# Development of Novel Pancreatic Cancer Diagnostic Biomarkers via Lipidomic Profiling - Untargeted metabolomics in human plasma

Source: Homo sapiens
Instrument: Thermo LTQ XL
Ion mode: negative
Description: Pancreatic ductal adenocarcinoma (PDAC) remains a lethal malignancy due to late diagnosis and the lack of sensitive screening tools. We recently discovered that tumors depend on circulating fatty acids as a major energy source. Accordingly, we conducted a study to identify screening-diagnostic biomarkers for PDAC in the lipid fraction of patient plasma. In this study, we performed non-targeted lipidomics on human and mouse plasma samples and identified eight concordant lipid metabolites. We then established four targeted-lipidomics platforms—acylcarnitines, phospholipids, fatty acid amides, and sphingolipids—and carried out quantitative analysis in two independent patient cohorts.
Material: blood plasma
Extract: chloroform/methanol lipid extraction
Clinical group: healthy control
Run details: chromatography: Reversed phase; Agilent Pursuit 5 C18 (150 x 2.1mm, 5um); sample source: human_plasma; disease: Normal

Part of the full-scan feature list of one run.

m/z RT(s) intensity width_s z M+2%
293.2 126 1.6e6 9 1 -
329.2 126 2.3e5 9 - -
351.1 126 1.5e5 9 - -
236.1 127 8.2e4 7 - -
191.1 128 5.0e5 9 - -
361.2 128 1.6e5 9 - -
390.2 135 5.8e4 5 - -
329.2 135 5.3e4 12 - -
141.0 140 7.1e4 49 - -
175.0 142 3.3e5 87 - -
97.0 142 4.8e4 5 - -
155.0 142 4.6e4 46 - -
187.1 143 4.3e4 5 - -
187.1 151 4.2e4 6 - -
159.0 152 8.0e4 57 - -
163.0 153 4.8e4 9 - -
249.0 162 1.8e5 61 - -
238.9 162 1.1e5 74 - -
227.0 162 5.0e4 32 - -
94.9 163 5.5e4 3 - -
113.0 164 1.4e6 61 - -
91.0 164 4.7e5 3 - -
181.0 164 2.5e5 96 - -
242.9 164 1.4e5 68 - -
265.1 164 8.5e4 10 - -
89.0 164 8.4e4 37 - -
130.0 164 5.1e4 36 - -
233.2 164 2.6e5 8 - -
297.2 168 5.6e4 11 - -
310.9 169 4.2e4 7 - -
277.1 171 5.2e4 4 - -
215.2 172 4.4e4 4 - -
311.1 172 6.6e4 6 - -
187.1 175 4.1e4 10 - -
239.0 179 5.2e4 4 - -
311.2 181 2.6e5 11 - -
321.2 181 7.1e4 5 - -
316.9 181 6.5e4 37 - -
229.2 186 4.9e4 18 - -
391.3 190 6.6e6 6 1 3
